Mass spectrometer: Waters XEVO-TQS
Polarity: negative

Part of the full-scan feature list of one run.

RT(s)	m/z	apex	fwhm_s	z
561	95.256	3.7e6	40	-
564	215.170	2.2e6	29	-
574	94.744	5.2e6	84	-
574	94.552	3.9e6	21	-
577	95.064	5.5e6	84	-
577	94.488	3.3e6	79	-
580	119.073	2.5e6	145	-
580	118.945	2.5e6	105	-
588	94.808	4.6e6	95	-
593	76.689	2.4e6	87	-
596	94.936	5.8e6	92	-
596	76.753	2.3e6	82	-
598	297.562	2.2e6	18	-
601	124.195	2.5e6	34	-
609	141.225	2.7e6	26	-
609	140.841	2.5e6	26	-
611	77.009	2.7e6	92	-
611	312.990	2.4e6	92	-
614	179.767	2.6e6	13	-
617	297.818	3.2e6	42	-
617	118.753	2.7e6	90	-
622	296.474	2.3e6	92	-
625	205.951	2.4e6	50	-
630	312.606	3.2e6	29	-
630	340.709	2.7e6	13	-
630	119.009	2.5e6	129	-
638	326.818	3.9e6	26	-
638	298.074	2.6e6	95	-
638	281.365	2.3e6	24	-
640	478.979	4.3e6	87	-
640	326.946	3.2e6	47	-
640	479.619	3.2e6	100	-
640	117.281	2.7e6	53	-
640	141.033	2.5e6	87	-
643	281.109	2.7e6	21	-
643	280.789	2.5e6	26	-
643	267.089	2.4e6	76	-
646	223.685	2.4e6	32	-
646	94.488	2.3e6	34	-
648	269.458	3.1e6	26	-
648	180.023	2.5e6	34	-
648	421.304	2.3e6	29	-
648	240.906	2.2e6	24	-
651	341.285	2.2e6	50	-
651	452.350	2.2e6	29	-
651	340.581	2.2e6	55	-
654	451.710	3.6e6	74	-
654	327.394	3.1e6	111	-
654	338.468	3.0e6	190	-
654	479.683	2.8e6	58	-
654	281.237	2.7e6	163	-
654	480.387	2.6e6	16	-
654	281.173	2.4e6	113	-
654	422.136	2.3e6	18	-
654	451.902	2.3e6	24	-
656	326.561	3.5e6	179	-
656	422.200	2.6e6	45	-
656	140.585	2.3e6	21	-
656	76.753	2.3e6	21	-
656	241.098	2.2e6	29	-
659	478.915	3.5e6	169	-
659	312.734	3.2e6	29	-
659	313.182	2.9e6	182	-
659	326.690	2.8e6	140	-
659	327.330	2.7e6	111	-
661	326.049	6.9e6	111	-
661	327.010	4.1e6	100	-
661	297.626	2.7e6	37	-
664	241.162	3.7e6	16	-
664	312.926	3.4e6	129	-
664	313.310	3.3e6	50	-
664	268.882	3.0e6	100	-
664	124.195	2.4e6	63	-
667	268.946	3.4e6	11	-
667	313.118	3.1e6	171	-
667	326.626	2.7e6	92	-
667	223.749	2.5e6	26	-
667	269.202	2.4e6	87	-
667	340.837	2.2e6	68	-
669	283.862	9.9e6	169	-
669	125.604	2.5e6	74	-
669	269.074	2.2e6	50	-
672	325.857	6.5e6	200	-
672	227.334	2.2e6	29	-
675	477.635	4.5e6	140	-
675	299.162	2.6e6	47	-
675	156.783	2.2e6	34	-
677	452.094	2.3e6	50	-
680	451.646	3.6e6	198	-
680	179.959	3.2e6	76	-
683	325.665	7.5e6	119	-
683	125.412	3.0e6	32	-
683	269.138	2.8e6	158	-
683	340.517	2.8e6	158	-
683	94.488	2.8e6	26	-
683	340.581	2.5e6	90	-
683	266.961	2.5e6	40	-
683	216.963	2.4e6	42	-
683	312.862	2.3e6	90	-
685	449.725	1.2e7	111	-
685	297.306	8.7e6	182	-
685	341.349	2.5e6	47	-
685	452.030	2.5e6	47	-
688	477.827	9.8e6	137	-
688	479.555	2.9e6	195	-
688	203.902	2.4e6	26	-
690	327.138	4.4e6	50	-
690	452.286	2.8e6	76	-
690	281.301	2.4e6	95	-
693	296.858	8.3e6	132	-
693	341.221	2.6e6	95	-
696	296.794	8.9e6	182	-
696	296.730	8.2e6	195	-
696	451.582	3.6e6	129	-
696	268.690	3.0e6	40	-
696	268.818	2.9e6	95	-
696	297.946	2.7e6	74	-
696	632.220	2.4e6	40	-
698	341.285	2.9e6	34	-
698	341.157	2.8e6	47	-
698	281.109	2.6e6	42	-
698	146.923	2.4e6	26	-
698	280.853	2.3e6	50	-
701	312.094	5.7e6	105	-
701	311.774	5.3e6	100	-
701	340.133	4.1e6	184	-
701	327.202	3.6e6	87	-
701	227.078	2.5e6	18	-
701	452.222	2.4e6	21	-
701	214.850	2.3e6	42	-
704	326.241	7.3e6	87	-
704	340.389	4.0e6	95	-
704	479.043	3.8e6	190	-
704	313.054	2.8e6	95	-
704	159.024	2.3e6	24	-
706	327.074	3.5e6	132	-
706	576.404	2.8e6	84	-
706	297.626	2.6e6	21	-
706	632.156	2.4e6	34	-
709	325.793	5.6e6	129	-
709	420.855	3.1e6	42	-
709	227.334	2.8e6	16	-
709	422.200	2.4e6	32	-
709	172.788	2.3e6	16	-
711	280.981	3.0e6	137	-
711	281.045	2.8e6	166	-
711	267.025	2.4e6	37	-
711	227.142	2.2e6	45	-
714	325.985	7.7e6	113	-
714	298.138	3.4e6	79	-
714	151.405	3.1e6	34	-
714	326.882	3.0e6	179	-
714	284.758	2.9e6	50	-
717	479.235	4.4e6	13	-
717	326.754	3.6e6	129	-
717	298.202	2.8e6	42	-
717	632.412	2.4e6	13	-
717	632.476	2.2e6	16	-
719	296.474	3.2e6	87	-
722	339.557	7.2e6	171	-
722	156.847	2.6e6	24	-
722	94.936	2.6e6	42	-
722	341.093	2.6e6	87	-
722	269.010	2.5e6	248	-
722	422.392	2.3e6	32	-
725	264.913	2.8e6	32	-
725	227.014	2.5e6	95	-
725	298.010	2.4e6	18	-
725	632.540	2.2e6	34	-
727	341.029	2.9e6	119	-
727	241.098	2.2e6	45	-
730	312.542	3.0e6	263	-
730	253.261	2.7e6	63	-
730	156.783	2.6e6	34	-
730	156.719	2.2e6	40	-
733	280.917	2.5e6	74	-
733	119.201	2.3e6	42	-
733	117.281	2.2e6	58	-
733	298.074	2.2e6	16	-
735	479.619	2.9e6	29	-
735	269.202	2.8e6	53	-
735	421.111	2.6e6	13	-
735	312.606	2.5e6	74	-
738	327.266	3.8e6	126	-
738	281.430	2.2e6	50	-
740	312.670	3.0e6	182	-
740	269.266	2.7e6	82	-
740	420.791	2.6e6	42	-
743	214.722	3.5e6	37	-
743	312.990	3.5e6	126	-
743	146.795	2.8e6	26	-
743	269.074	2.7e6	63	-
743	280.725	2.4e6	42	-
743	479.683	2.3e6	37	-
746	147.179	2.6e6	92	-
746	146.731	2.4e6	34	-
746	241.034	2.4e6	37	-
746	268.946	2.2e6	42	-
748	146.923	3.3e6	21	-
748	284.694	3.0e6	16	-
